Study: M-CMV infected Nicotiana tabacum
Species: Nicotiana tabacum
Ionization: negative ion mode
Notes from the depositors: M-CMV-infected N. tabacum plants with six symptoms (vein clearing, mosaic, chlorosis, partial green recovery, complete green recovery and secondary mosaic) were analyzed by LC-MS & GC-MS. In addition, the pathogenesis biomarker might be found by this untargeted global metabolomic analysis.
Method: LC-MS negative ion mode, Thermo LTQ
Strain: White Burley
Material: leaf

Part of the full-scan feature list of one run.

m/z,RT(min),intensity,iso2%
569.6,6.06,1.9e3,-
169.1,6.06,1.8e3,-
250.4,6.06,1.8e3,-
608.8,6.06,1.7e3,-
384.9,6.06,1.6e3,-
625.3,6.06,1.3e3,-
399.6,6.06,1.3e3,-
267.3,6.06,1.2e3,-
903.2,6.06,1.2e3,-
395.5,6.07,4.1e3,-
968.5,6.07,3.3e3,-
668.8,6.07,3.1e3,-
927.8,6.07,2.5e3,-
412.5,6.07,2.1e3,-
690.0,6.07,2.0e3,-
743.9,6.07,1.7e3,-
692.1,6.07,1.6e3,-
798.8,6.07,1.5e3,-
118.1,6.07,1.4e3,-
371.4,6.07,5.9e3,-
777.5,6.07,4.6e3,-
690.5,6.07,2.0e3,-
132.1,6.07,1.8e3,-
508.4,6.07,1.8e3,-
976.7,6.07,1.3e3,-
665.7,6.08,2.5e3,-
725.6,6.08,1.3e3,-
411.5,6.09,5.8e3,-
397.5,6.09,3.2e3,-
160.2,6.09,2.2e3,-
352.6,6.09,1.9e3,-
365.5,6.09,1.5e3,-
891.5,6.09,1.5e3,-
300.5,6.09,1.5e3,-
221.1,6.09,1.4e3,-
220.2,6.09,1.1e3,-
591.7,6.09,9.0e2,-
350.7,6.10,7.3e3,-
967.4,6.10,5.7e3,-
681.0,6.10,2.7e3,-
929.5,6.10,2.4e3,-
349.7,6.10,2.3e3,-
683.7,6.10,2.2e3,-
239.2,6.10,2.0e3,-
713.6,6.10,1.9e3,-
479.4,6.10,1.7e3,-
989.4,6.10,1.0e3,-
415.4,6.11,6.7e3,-
341.4,6.11,3.7e3,-
844.7,6.11,3.4e3,-
746.7,6.11,3.4e3,-
717.1,6.11,3.1e3,-
757.7,6.11,2.3e3,-
902.7,6.11,1.7e3,-
624.8,6.11,1.7e3,-
535.3,6.11,1.7e3,-
529.6,6.11,1.1e3,-
709.6,6.11,6.8e3,-
815.7,6.11,3.7e3,-
655.6,6.11,3.2e3,-
835.7,6.11,3.2e3,-
416.5,6.11,3.1e3,-
956.7,6.11,2.7e3,-
691.0,6.11,2.1e3,-
932.1,6.11,2.0e3,-
770.9,6.11,1.9e3,-
358.5,6.11,1.5e3,-
865.6,6.11,1.1e3,-
782.7,6.12,3.3e3,-
650.7,6.12,2.7e3,-
651.7,6.12,2.3e3,-
952.8,6.12,2.3e3,-
911.9,6.12,2.2e3,-
931.2,6.12,1.9e3,-
877.7,6.12,1.9e3,-
361.5,6.12,1.6e3,-
756.8,6.12,1.4e3,-
335.4,6.12,9.8e2,-
889.3,6.13,5.8e3,-
473.6,6.13,3.8e3,-
180.1,6.13,3.5e3,-
927.5,6.13,3.4e3,-
390.2,6.13,3.1e3,-
643.3,6.13,2.4e3,-
917.5,6.13,2.3e3,-
856.9,6.13,2.3e3,-
748.6,6.13,2.3e3,-
804.0,6.13,2.3e3,-
965.5,6.13,2.2e3,-
120.1,6.13,2.2e3,-
726.6,6.13,2.1e3,-
676.7,6.13,2.1e3,-
843.6,6.13,2.0e3,-
402.3,6.13,2.0e3,-
811.8,6.13,1.9e3,-
154.1,6.13,1.7e3,-
883.6,6.13,1.5e3,-
427.3,6.13,1.5e3,-
978.6,6.13,1.5e3,-
714.6,6.13,1.5e3,-
203.1,6.13,1.3e3,-
498.7,6.13,1.2e3,-
906.4,6.13,1.2e3,-
176.2,6.13,8.6e2,-
424.6,6.14,2.7e3,-
452.7,6.14,2.6e3,-
690.8,6.14,2.5e3,-
116.1,6.14,2.0e3,-
850.5,6.14,1.9e3,-
294.3,6.14,1.7e3,-
368.6,6.14,1.4e3,-
376.3,6.14,1.4e3,-
482.6,6.14,1.2e3,-
409.5,6.14,6.0e3,-
111.1,6.14,3.7e3,-
789.1,6.14,3.6e3,-
619.8,6.14,3.4e3,-
353.5,6.14,2.7e3,-
938.4,6.14,2.7e3,-
941.7,6.14,2.2e3,-
391.5,6.14,2.1e3,-
356.3,6.14,2.1e3,-
228.3,6.14,2.0e3,-
844.0,6.14,2.0e3,-
193.2,6.14,1.4e3,-
787.8,6.14,1.3e3,-
235.3,6.14,1.2e3,-
113.0,6.15,4.3e3,-
778.9,6.15,3.8e3,-
697.6,6.15,2.6e3,-
777.8,6.15,2.6e3,-
870.6,6.15,2.5e3,-
795.7,6.15,2.2e3,-
419.6,6.15,2.2e3,-
324.4,6.15,2.1e3,-
706.8,6.15,1.9e3,-
959.7,6.15,1.9e3,-
434.7,6.15,1.9e3,-
385.1,6.15,1.8e3,-
437.4,6.15,1.8e3,-
769.6,6.15,1.7e3,-
904.7,6.15,1.6e3,-
836.6,6.15,1.5e3,-
609.7,6.15,1.4e3,-
554.7,6.15,1.0e3,-
991.9,6.15,9.8e2,-
237.2,6.15,8.5e2,-
858.5,6.16,3.9e3,-
779.6,6.16,3.4e3,-
663.8,6.16,3.2e3,-
684.7,6.16,2.2e3,-
671.6,6.16,2.2e3,-
189.1,6.16,2.2e3,-
781.3,6.16,1.9e3,-
698.6,6.16,1.9e3,-
197.2,6.16,1.5e3,-
220.4,6.16,1.1e3,-
903.6,6.16,1.1e3,-
489.5,6.16,1.0e3,-
936.4,6.17,3.8e3,-
464.8,6.17,3.3e3,-
354.8,6.17,3.0e3,-
928.7,6.17,2.9e3,-
731.0,6.17,2.8e3,-
679.9,6.17,2.1e3,-
766.7,6.17,2.0e3,-
820.6,6.17,1.8e3,-
594.7,6.17,1.6e3,-
523.5,6.17,1.6e3,-
540.9,6.17,1.4e3,-
898.0,6.17,1.3e3,-
944.1,6.17,1.3e3,-
893.7,6.17,1.3e3,-
824.6,6.17,1.1e3,-
696.6,6.17,5.9e3,-
507.5,6.17,4.5e3,-
764.8,6.17,3.5e3,-
508.9,6.17,1.8e3,-
463.6,6.17,1.7e3,-
591.5,6.17,1.3e3,-
552.7,6.17,1.2e3,-
357.2,6.18,6.2e3,-
763.7,6.18,3.4e3,-
181.1,6.18,2.3e3,-
443.4,6.18,2.3e3,-
412.1,6.18,1.5e3,-
822.6,6.18,1.3e3,-
521.6,6.18,9.9e2,-
534.8,6.18,9.5e2,-
434.5,6.18,8.2e2,-
342.1,6.19,3.6e3,-
765.7,6.19,3.0e3,-
175.1,6.19,2.8e3,-
664.5,6.19,2.7e3,-
955.7,6.19,2.1e3,-
465.2,6.19,1.9e3,-
200.2,6.19,1.5e3,-
478.6,6.19,1.5e3,-
383.5,6.19,1.5e3,-
855.6,6.19,1.3e3,-
496.3,6.19,1.2e3,-
969.5,6.19,9.1e2,-
834.7,6.20,6.3e3,-
681.4,6.20,2.4e3,-
336.5,6.20,2.0e3,-
826.8,6.20,2.0e3,-
100.0,6.20,1.9e3,-
894.2,6.20,1.7e3,-
898.4,6.20,1.5e3,-
730.6,6.20,1.2e3,-
233.4,6.20,1.0e3,-
902.6,6.20,9.5e2,-
797.5,6.20,6.9e3,29
337.5,6.20,3.5e3,-
912.9,6.20,3.2e3,-
400.3,6.20,2.5e3,-
689.6,6.20,2.2e3,-
930.0,6.20,1.5e3,-
535.8,6.20,1.3e3,-
967.6,6.20,1.2e3,-
652.6,6.20,1.1e3,-
923.7,6.20,1.1e3,-
739.7,6.20,9.3e2,-
430.5,6.20,8.3e2,-
668.5,6.21,3.5e3,-
585.4,6.21,3.2e3,-
381.4,6.21,2.9e3,-
810.7,6.21,2.8e3,-
782.4,6.21,2.6e3,-
685.4,6.21,2.2e3,-
622.8,6.21,2.1e3,-
699.2,6.21,1.6e3,-
947.8,6.21,1.6e3,-
916.4,6.21,1.4e3,-
156.2,6.21,1.4e3,-
377.4,6.21,1.2e3,-
976.3,6.21,1.1e3,-
891.2,6.22,6.3e3,-
389.3,6.22,5.5e3,-
398.0,6.22,5.3e3,-
890.2,6.22,5.2e3,-
676.6,6.22,3.2e3,-
824.9,6.22,2.9e3,-
666.6,6.22,2.6e3,-
479.7,6.22,2.3e3,-
587.7,6.22,2.3e3,-
953.4,6.22,2.2e3,-
265.2,6.22,2.1e3,-
942.2,6.22,1.8e3,-
949.0,6.22,1.7e3,-
501.5,6.22,1.1e3,-
487.6,6.22,1.1e3,-
707.6,6.22,7.4e3,-
642.6,6.22,6.2e3,-
693.6,6.22,6.1e3,-
326.6,6.22,6.1e3,-
420.7,6.22,4.7e3,-
386.8,6.22,4.4e3,-
153.1,6.22,4.4e3,-
689.0,6.22,4.3e3,-
732.8,6.22,4.1e3,-
610.7,6.22,3.8e3,-
401.3,6.22,3.8e3,-
691.6,6.22,3.4e3,-
783.1,6.22,3.4e3,-
857.9,6.22,3.2e3,-
677.6,6.22,3.0e3,-
951.2,6.22,2.9e3,-
943.1,6.22,2.8e3,-
738.7,6.22,2.7e3,-
638.4,6.22,2.7e3,-
415.2,6.22,2.7e3,-
749.5,6.22,2.5e3,-
421.5,6.22,2.4e3,-
624.9,6.22,2.2e3,-
394.6,6.22,2.1e3,-
822.3,6.22,2.0e3,-
714.8,6.22,1.9e3,-
704.7,6.22,1.7e3,-
713.9,6.22,1.7e3,-
771.6,6.22,1.6e3,-
784.6,6.22,1.5e3,-
902.1,6.22,1.3e3,-
202.3,6.22,1.0e3,-
388.9,6.23,5.9e3,-
829.7,6.23,4.8e3,-
849.3,6.23,4.8e3,-
407.6,6.23,4.6e3,-
753.5,6.23,3.9e3,-
387.2,6.23,3.8e3,-
155.1,6.23,3.8e3,-
85.0,6.23,3.2e3,-
938.6,6.23,2.6e3,-
727.1,6.23,2.5e3,-
397.0,6.23,2.4e3,-
494.2,6.23,2.1e3,-
733.5,6.23,1.8e3,-
734.5,6.23,1.7e3,-
802.5,6.23,1.6e3,-
979.8,6.23,1.6e3,-
258.9,6.23,1.4e3,-
757.7,6.23,1.3e3,-
907.8,6.23,1.2e3,-
828.5,6.23,1.1e3,-
426.7,6.23,7.3e2,-
598.9,6.24,2.4e3,-
956.1,6.24,2.2e3,-
935.5,6.24,2.0e3,-
797.7,6.24,1.5e3,-
893.3,6.24,1.4e3,-
735.9,6.24,1.3e3,-
970.6,6.24,1.2e3,-
900.3,6.24,1.2e3,-
925.5,6.24,1.2e3,-
231.0,6.24,1.0e3,-
195.0,6.24,1.0e3,-
932.9,6.24,7.8e2,-
818.5,6.25,3.7e3,-
752.6,6.25,2.3e3,-
864.2,6.25,1.4e3,-
892.6,6.25,1.3e3,-
954.0,6.25,9.0e2,-
858.5,6.25,2.2e3,-
779.9,6.25,1.8e3,-
228.3,6.25,1.6e3,-
462.6,6.25,1.2e3,-
954.8,6.25,1.1e3,-
703.0,6.25,9.4e2,-
726.7,6.25,9.1e2,-
313.4,6.25,8.6e2,-
264.2,6.26,1.0e3,-
400.9,6.27,2.9e3,-
264.9,6.27,1.8e3,-
249.2,6.27,1.4e3,-
972.7,6.27,8.2e2,-
278.6,6.27,7.9e2,-
546.7,6.27,7.7e2,-
243.0,6.28,4.3e3,-
356.7,6.28,3.1e3,-
286.7,6.28,1.2e3,-
378.8,6.28,1.1e3,-
454.6,6.28,9.5e2,-
418.1,6.29,1.9e3,-
348.7,6.29,1.4e3,-
437.0,6.29,1.3e3,-
988.2,6.29,1.1e3,-
209.1,6.29,9.7e2,-
178.1,6.29,1.2e3,-
207.0,6.29,9.7e2,-
522.8,6.29,8.8e2,-
502.6,6.29,8.3e2,-
362.6,6.29,7.5e2,-
455.9,6.29,7.1e2,-
297.3,6.30,2.3e3,-
250.7,6.31,5.3e3,-
456.8,6.31,1.3e3,-
433.4,6.31,1.0e3,-
220.1,6.31,7.5e2,-
542.7,6.31,7.5e2,-
192.1,6.31,7.4e2,-
498.5,6.31,7.4e2,-
254.6,6.32,6.6e3,-
440.6,6.32,2.9e3,-
295.3,6.32,1.1e3,-
212.1,6.32,1.0e3,-
314.4,6.32,8.9e2,-
524.6,6.32,8.4e2,-
357.7,6.32,7.9e2,-
230.0,6.33,1.1e3,-
439.9,6.33,1.0e3,-
502.3,6.33,8.3e2,-
316.5,6.33,7.2e2,-
254.3,6.33,5.0e3,-
484.7,6.33,1.5e3,-
240.0,6.33,7.5e2,-
500.8,6.33,7.4e2,-
338.2,6.33,7.1e2,-
305.1,6.33,7.1e2,-
270.2,6.34,8.6e2,-
523.7,6.34,7.2e2,-
114.1,6.35,1.8e3,-
267.0,6.35,1.3e3,-
312.2,6.35,8.7e2,-
261.0,6.36,7.5e2,-
367.0,6.36,7.1e2,-
314.9,6.37,1.1e3,-
310.6,6.37,8.5e2,-
239.0,6.37,1.2e3,-
200.1,6.37,9.4e2,-
343.0,6.37,7.5e2,-
88.1,6.38,2.3e3,-
172.1,6.38,1.8e3,-
246.9,6.38,1.0e3,-
272.3,6.38,8.4e2,-
235.0,6.38,8.3e2,-
386.0,6.38,8.2e2,-
252.1,6.38,8.2e2,-
228.2,6.39,1.5e3,-
96.2,6.39,1.2e3,-
398.7,6.39,8.1e2,-
